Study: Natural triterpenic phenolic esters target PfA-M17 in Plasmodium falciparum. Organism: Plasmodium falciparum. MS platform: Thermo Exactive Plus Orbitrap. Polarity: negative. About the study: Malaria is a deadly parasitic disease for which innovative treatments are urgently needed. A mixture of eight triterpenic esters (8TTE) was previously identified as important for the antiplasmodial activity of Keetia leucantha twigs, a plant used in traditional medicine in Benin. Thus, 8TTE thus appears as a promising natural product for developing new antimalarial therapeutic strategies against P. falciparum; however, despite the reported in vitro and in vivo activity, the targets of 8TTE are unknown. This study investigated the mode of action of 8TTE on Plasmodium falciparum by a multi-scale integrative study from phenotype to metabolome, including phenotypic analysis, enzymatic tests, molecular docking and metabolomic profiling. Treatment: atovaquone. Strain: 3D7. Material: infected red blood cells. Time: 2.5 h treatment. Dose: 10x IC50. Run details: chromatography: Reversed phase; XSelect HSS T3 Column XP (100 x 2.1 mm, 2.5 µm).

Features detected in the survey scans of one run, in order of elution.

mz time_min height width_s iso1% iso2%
429.056 7.17 1.8e6 7 13 -
194.926 7.17 9.3e5 3 - -
194.942 7.18 4.0e6 12 - -
194.941 7.18 3.1e6 12 - -
116.928 7.18 1.5e6 4 - -
176.932 7.18 9.9e5 6 - -
194.950 7.19 3.9e6 8 - -
292.931 7.20 1.6e6 10 - -
220.942 7.20 1.1e6 5 - -
178.939 7.20 7.3e5 13 - -
141.016 7.21 7.6e5 4 - -
176.056 7.21 5.7e5 7 - -
455.978 7.22 5.8e5 10 - -
423.029 7.23 6.1e5 7 15 -
98.973 7.24 2.4e6 4 - -
245.042 7.25 2.7e6 26 - -
156.990 7.25 1.9e6 7 - -
96.963 7.25 7.5e5 5 - -
650.928 7.25 6.5e5 10 14 -
96.979 7.25 5.6e5 6 - -
552.951 7.26 1.7e6 10 - -
423.091 7.26 1.7e6 7 19 4
139.980 7.26 9.4e5 14 - -
174.946 7.26 6.2e5 13 - -
519.050 7.26 5.6e5 7 - -
140.976 7.27 4.1e6 5 - -
325.114 7.27 1.3e6 7 16 -
122.966 7.27 1.1e6 11 - -
141.016 7.28 1.0e6 4 - -
98.973 7.29 2.4e6 2 - -
140.976 7.31 4.3e6 3 - -
194.950 7.31 2.5e6 5 - -
139.980 7.31 9.9e5 2 - -
98.973 7.32 2.1e6 5 - -
194.953 7.33 5.6e5 5 - -
292.916 7.34 8.5e5 9 - -
194.952 7.34 5.9e5 15 - -
103.040 7.34 5.5e5 21 - -
496.861 7.34 5.3e5 59 - -
140.976 7.34 4.4e6 8 - -
194.950 7.35 1.5e6 7 - -
220.942 7.36 1.4e6 10 - -
122.966 7.36 1.2e6 6 - -
89.024 7.36 5.5e5 3 - -
216.927 7.38 1.6e6 6 - -
96.963 7.38 7.3e5 3 - -
510.857 7.39 8.3e5 12 - -
122.966 7.41 1.2e6 10 - -
139.980 7.41 9.3e5 10 - -
141.016 7.42 2.3e6 9 - -
412.881 7.43 1.5e6 13 - -
119.034 7.43 1.2e6 6 - -
116.928 7.44 1.3e6 14 - -
130.050 7.44 7.5e5 6 - -
314.904 7.45 1.4e6 14 - -
103.040 7.45 1.2e6 16 - -
261.028 7.45 9.4e5 19 - -
89.024 7.45 9.1e5 17 4 -
193.035 7.45 8.0e5 22 - -
174.946 7.45 7.6e5 9 - -
211.000 7.45 7.2e5 17 6 -
130.944 7.45 5.7e5 47 - -
196.894 7.46 7.2e5 7 - -
194.941 7.46 6.7e5 4 - -
140.976 7.47 3.2e6 8 - -
216.928 7.47 1.8e6 10 - -
96.971 7.47 1.4e6 4 - -
177.040 7.47 6.9e5 8 - -
194.942 7.47 6.1e5 5 - -
178.972 7.49 2.7e6 22 - -
204.123 7.49 9.4e5 6 11 -
158.118 7.49 6.7e5 21 - -
153.103 7.50 8.5e5 9 9 -
372.080 7.51 7.4e5 7 - -
274.104 7.54 2.4e6 8 12 1
387.009 7.57 4.7e6 6 8 3
349.053 7.57 1.1e6 7 10 -
484.985 7.57 7.1e5 6 8 -
141.016 7.58 4.2e6 4 - -
110.975 7.58 6.6e5 18 - -
285.254 7.58 6.4e5 5 21 -
150.055 7.59 1.0e6 6 10 -
288.217 7.59 8.0e5 6 19 -
402.090 7.60 1.9e6 8 12 2
304.229 7.62 1.1e6 16 16 -
155.001 7.62 6.5e5 25 - -
140.986 7.62 6.4e5 21 - -
141.016 7.63 4.7e6 4 - -
326.988 7.64 2.7e6 7 7 3
172.134 7.64 6.9e5 6 10 -
141.016 7.65 4.7e6 5 5 -
217.002 7.66 1.4e6 16 7 -
219.087 7.67 6.5e5 7 10 -
289.212 7.68 4.5e6 7 15 -
132.946 7.68 1.6e6 2 - -
122.975 7.70 5.5e5 17 - -
280.238 7.71 1.1e6 4 18 -
310.201 7.71 5.4e5 4 16 -
265.168 7.72 4.8e6 4 13 33
272.088 7.72 1.4e6 5 11 -
174.956 7.72 8.0e5 14 - -
132.946 7.73 3.7e6 7 - -
214.113 7.73 1.9e6 3 10 70
250.157 7.73 1.6e6 4 12 33
177.040 7.73 1.4e6 14 - -
316.215 7.73 1.3e6 4 18 31
154.928 7.73 1.2e6 4 - -
134.943 7.73 1.2e6 4 - -
134.894 7.73 9.9e5 5 - -
286.134 7.73 9.7e5 4 12 68
249.173 7.73 9.4e5 4 12 32
284.154 7.73 7.6e5 4 14 74
216.092 7.73 7.0e5 8 8 -
321.230 7.73 6.3e5 4 13 29
116.972 7.73 5.3e5 4 - -
229.082 7.73 5.3e5 12 10 -
270.139 7.74 7.6e5 4 13 65
92.928 7.74 7.0e5 4 - -
195.042 7.74 5.3e5 8 8 34
197.807 7.75 4.4e6 5 2 46
195.810 7.75 3.6e6 5 2 2
134.894 7.77 6.6e5 4 - -
268.982 7.78 2.5e6 6 4 2
319.042 7.78 7.3e5 5 10 -
343.019 7.79 4.5e6 4 6 2
206.982 7.79 2.7e6 5 4 38
172.009 7.79 2.6e6 5 1 2
171.009 7.79 1.3e6 4 5 71
228.964 7.79 9.3e5 5 4 32
326.064 7.79 8.9e5 5 14 31
177.040 7.81 1.5e6 9 7 -
89.024 7.83 4.2e6 2 - -
229.011 7.84 4.0e6 7 5 2
87.045 7.86 4.3e6 6 - -
96.969 7.86 3.1e6 8 - -
289.032 7.87 1.1e6 5 7 2
92.928 7.89 5.3e5 5 - -
195.810 7.90 1.1e6 6 - -
322.043 7.90 7.8e5 5 11 -
125.001 7.91 3.8e6 5 3 36
197.807 7.91 1.4e6 3 - -
259.021 7.92 2.5e6 6 6 2
132.946 7.94 1.1e6 4 - -
125.001 7.95 2.6e6 3 - -
290.087 7.95 6.0e5 7 10 -
260.088 7.95 5.5e5 5 9 -
87.045 7.97 4.0e6 5 - -
96.969 8.00 2.0e6 4 - -
260.153 8.02 3.5e6 19 14 1
233.077 8.02 1.6e6 5 9 1
113.035 8.03 2.5e6 2 - -
197.807 8.03 1.3e6 8 - -
87.045 8.04 4.2e6 4 - -
119.034 8.04 7.6e5 8 - -
203.067 8.04 7.1e5 7 9 -
92.928 8.04 6.6e5 2 - -
113.035 8.07 4.8e6 4 5 -
158.028 8.07 2.4e6 5 2 1
315.057 8.07 1.0e6 5 11 -
96.969 8.08 1.8e6 5 - -
128.035 8.08 5.4e5 4 - -
155.002 8.09 9.0e5 2 - -
110.985 8.10 1.0e6 2 - -
87.045 8.13 5.5e6 5 - -
197.807 8.13 3.6e6 4 - -
195.810 8.13 2.9e6 4 2 -
211.000 8.13 2.3e6 6 6 1
246.977 8.13 2.2e6 6 5 35
141.016 8.13 1.7e6 2 - -
370.009 8.13 1.7e6 6 11 37
199.804 8.13 1.6e6 4 2 21
126.019 8.13 1.2e6 2 - -
132.946 8.14 1.2e6 37 - -
122.975 8.14 1.0e6 9 - -
204.091 8.14 9.6e5 47 - -
155.001 8.16 3.4e6 5 3 4
129.038 8.17 4.9e6 5 2 -
164.011 8.17 4.8e6 5 6 35
141.016 8.17 4.3e6 2 - -
126.019 8.17 4.1e6 5 4 5
146.961 8.17 3.9e6 8 1 36
334.032 8.17 3.3e6 6 11 -
134.894 8.17 1.8e6 5 - -
119.034 8.17 1.0e6 67 - -
180.006 8.17 5.7e5 5 - -
290.043 8.17 5.3e5 5 10 -
240.027 8.18 3.5e6 5 7 1
103.040 8.18 1.0e6 3 - -
208.961 8.19 1.2e6 8 - -
222.977 8.20 3.8e6 6 2 2
155.001 8.21 2.7e6 3 - -
171.006 8.22 1.6e6 5 4 -
103.040 8.22 1.6e6 2 - -
154.992 8.22 8.0e5 8 - -
192.988 8.22 6.7e5 7 - -
168.943 8.23 1.4e6 9 - -
103.040 8.25 1.8e6 2 - -
287.051 8.25 1.2e6 5 11 -
92.928 8.25 9.6e5 12 - -
146.961 8.26 2.0e6 2 - -
259.021 8.28 9.6e5 12 6 -
96.969 8.29 4.9e6 12 - -
216.092 8.29 2.4e6 28 - -
218.089 8.29 1.7e6 23 - -
184.001 8.30 1.6e6 8 4 -
92.928 8.32 1.2e6 4 - -
229.011 8.32 1.2e6 9 6 -
321.230 8.32 6.4e5 30 - -
96.969 8.35 4.5e6 2 - -
267.065 8.35 2.2e6 13 8 4
154.928 8.35 8.9e5 25 - -
284.154 8.36 7.4e5 31 - -
197.039 8.36 5.9e5 31 - -
265.168 8.36 5.8e5 30 - -
249.054 8.40 4.1e6 7 9 5
103.040 8.40 2.2e6 2 - -
116.972 8.40 1.4e6 9 - -
94.925 8.42 7.9e5 26 - -
96.969 8.43 4.6e6 8 - -
168.990 8.44 1.6e6 3 - -
96.969 8.47 4.8e6 2 - -
92.928 8.47 1.2e6 16 - -
239.058 8.48 1.7e6 6 11 35
96.969 8.52 5.6e6 9 - -
171.027 8.52 5.4e5 26 7 -
283.069 8.53 1.8e6 7 12 33
265.049 8.53 5.8e5 6 8 10
218.089 8.55 1.3e6 6 - -
215.032 8.55 5.9e5 9 - -
116.893 8.57 1.6e6 3 - -
223.019 8.57 1.1e6 23 7 -
168.990 8.58 5.3e6 11 3 1
195.042 8.58 1.7e6 31 - -
116.972 8.58 1.5e6 5 3 37
127.001 8.58 6.5e5 23 - -
114.895 8.59 1.5e6 5 - -
217.002 8.59 1.0e6 26 - -
213.071 8.59 7.1e5 28 - -
118.890 8.59 5.4e5 5 - -
306.065 8.62 8.7e5 2 - -
103.040 8.63 3.3e6 18 - -
253.059 8.63 1.2e6 6 - -
217.082 8.64 2.9e6 6 9 -
306.083 8.66 1.5e6 7 4 -
307.074 8.68 1.1e6 10 - -
342.052 8.68 6.1e5 12 11 34
100.040 8.69 9.5e5 14 - -
96.969 8.72 4.3e6 3 - -
103.040 8.72 3.5e6 3 - -
306.084 8.74 1.4e6 8 11 -
328.057 8.76 4.0e6 13 11 4
404.052 8.76 1.1e6 14 - -
364.034 8.77 6.8e5 8 11 33
322.170 8.77 6.2e5 7 18 61
160.061 8.81 2.6e6 6 6 -
116.972 8.81 1.4e6 5 - -
284.154 8.81 5.4e5 22 14 70
211.073 8.82 2.2e6 25 - -
116.972 8.85 1.7e6 2 - -
216.092 8.85 1.1e6 20 10 66
92.928 8.85 8.2e5 21 - -
146.982 8.85 5.4e5 22 - -
168.990 8.86 4.2e6 15 - -
213.071 8.86 7.7e5 25 10 -
273.037 8.89 1.0e6 12 9 -
196.092 8.89 7.5e5 28 10 -
118.969 8.89 6.4e5 23 - -
116.972 8.90 1.7e6 5 - -
160.998 8.90 1.0e6 23 - -
94.925 8.90 5.7e5 21 - -
194.095 8.97 2.1e6 28 - -
116.972 8.98 1.7e6 6 - -
154.928 8.98 1.1e6 22 - -
171.027 8.98 1.0e6 24 6 -
116.928 9.00 7.5e5 27 - -
116.972 9.03 1.6e6 3 3 -
267.065 9.03 8.0e5 10 9 5
115.040 9.03 6.6e5 13 - -
127.001 9.07 1.4e6 24 - -
223.019 9.09 2.9e6 22 - -
185.042 9.09 2.2e6 22 6 -
158.118 9.09 1.9e6 23 10 -
178.972 9.09 1.6e6 22 2 -
214.181 9.09 6.9e5 27 15 -
169.048 9.10 1.0e6 21 8 -
181.009 9.10 6.9e5 18 - -
103.040 9.10 5.2e6 7 - -
158.118 9.10 1.9e6 3 10 -
99.006 9.10 6.2e5 20 - -
103.040 9.12 4.7e6 4 - -
130.050 9.12 2.2e6 2 - -
146.965 9.15 4.4e6 2 - -
97.965 9.15 1.4e6 3 - -
119.947 9.16 9.7e5 6 - -
130.050 9.17 3.6e6 5 6 -
99.962 9.17 5.2e5 11 - -
88.040 9.17 5.2e5 7 - -
143.991 9.18 2.9e6 6 - -
97.965 9.18 1.5e6 10 - -
159.965 9.21 6.7e5 10 - -
161.913 9.21 5.3e5 10 - -
371.120 9.25 5.9e5 7 17 -
143.991 9.28 3.3e6 7 3 -
103.040 9.29 3.1e6 3 - -
188.017 9.29 1.3e6 13 4 -
308.124 9.30 1.3e6 10 14 -
181.947 9.30 5.3e5 14 - -
111.020 9.34 1.9e6 6 4 -
87.008 9.34 1.8e6 5 - -
119.035 9.34 7.9e5 20 - -
89.024 9.36 2.2e6 5 - -
195.042 9.36 8.9e5 14 7 52
219.087 9.37 1.9e6 21 11 -
159.066 9.37 7.9e5 18 - -
115.040 9.38 1.3e6 10 6 -
154.928 9.39 6.3e5 14 - -
87.008 9.40 2.6e6 4 - -
194.095 9.40 1.6e6 21 11 36
211.074 9.40 1.1e6 17 9 37
160.998 9.40 7.1e5 19 - -
116.972 9.41 1.3e6 14 - -
171.027 9.41 8.6e5 20 - -
127.001 9.44 1.4e6 14 4 -
89.024 9.45 2.1e6 2 - -
142.020 9.45 1.1e6 21 - -
181.009 9.46 1.0e6 20 6 7
155.032 9.46 6.6e5 21 - -
96.969 9.47 4.5e6 7 - -
217.002 9.47 2.8e6 13 - -
214.181 9.47 2.1e6 9 - -
178.972 9.47 1.9e6 11 - -
156.990 9.47 1.5e6 15 - -
155.001 9.47 9.7e5 18 - -
223.019 9.48 3.4e6 21 7 1
169.048 9.48 1.3e6 21 7 -
121.031 9.48 7.0e5 15 - -
218.139 9.49 4.7e6 26 11 -
158.118 9.49 3.6e6 13 9 -
185.042 9.49 3.0e6 21 - -
89.024 9.49 2.1e6 3 - -
217.107 9.49 8.8e5 27 - -
116.928 9.49 8.3e5 20 - -
99.006 9.50 8.7e5 12 - -
110.975 9.50 6.3e5 5 - -
214.181 9.52 3.0e6 3 - -
214.181 9.56 3.7e6 2 - -
217.002 9.56 3.3e6 11 7 -
267.065 9.56 1.4e6 7 9 5
300.135 9.56 1.1e6 7 18 55
299.005 9.56 6.2e5 21 - -
169.011 9.58 1.7e6 15 - -
313.080 9.59 1.8e6 14 - -
201.025 9.60 1.3e6 25 - -
200.165 9.61 3.5e6 17 12 -
230.175 9.61 7.9e5 21 - -
214.181 9.62 4.4e6 8 - -
158.118 9.62 2.9e6 2 - -
169.011 9.64 2.6e6 6 6 1
213.038 9.64 6.3e5 9 9 -
197.006 9.66 9.4e5 5 7 -
993.653 9.77 2.8e6 7 77 -
540.052 9.77 2.5e6 9 15 4
601.076 9.77 7.8e5 6 44 -
214.181 9.82 5.3e6 4 - -
218.139 9.84 3.2e6 9 - -
218.139 9.88 3.4e6 32 - -
158.118 9.89 2.6e6 2 - -
213.017 9.89 2.0e6 4 6 1
223.019 9.89 1.7e6 4 - -
141.092 9.89 7.6e5 75 - -
213.017 9.92 2.0e6 6 6 1
158.118 9.93 2.9e6 23 9 -
194.095 9.94 5.9e5 31 - -
469.063 9.96 6.0e5 7 11 -
230.175 9.97 1.0e6 30 - -
306.076 9.97 5.8e5 32 - -
156.990 9.98 7.3e5 33 5 -
169.048 10.01 1.0e6 32 7 -
178.972 10.02 1.1e6 32 - -
320.091 10.03 2.6e6 8 12 4
200.165 10.04 4.6e6 15 12 -
215.184 10.05 4.8e6 10 - -
223.019 10.05 2.6e6 12 - -
217.002 10.06 3.3e6 26 - -
282.168 10.06 6.7e5 26 15 -
181.009 10.06 6.2e5 30 - -
173.002 10.09 1.4e6 7 6 4
245.113 10.12 1.2e6 10 11 -
339.039 10.15 3.4e6 15 9 5
158.025 10.15 2.6e6 15 10 -
174.956 10.15 6.8e5 36 - -
312.157 10.20 6.3e5 29 - -
373.306 10.21 7.5e5 32 - -
214.186 10.21 5.5e5 23 13 -
405.030 10.23 1.4e6 7 12 -
421.004 10.23 8.9e5 8 11 -
647.063 10.24 7.9e5 5 21 -
345.009 10.24 5.3e5 7 10 -
243.027 10.27 1.7e6 8 6 -
144.030 10.27 6.6e5 7 - -
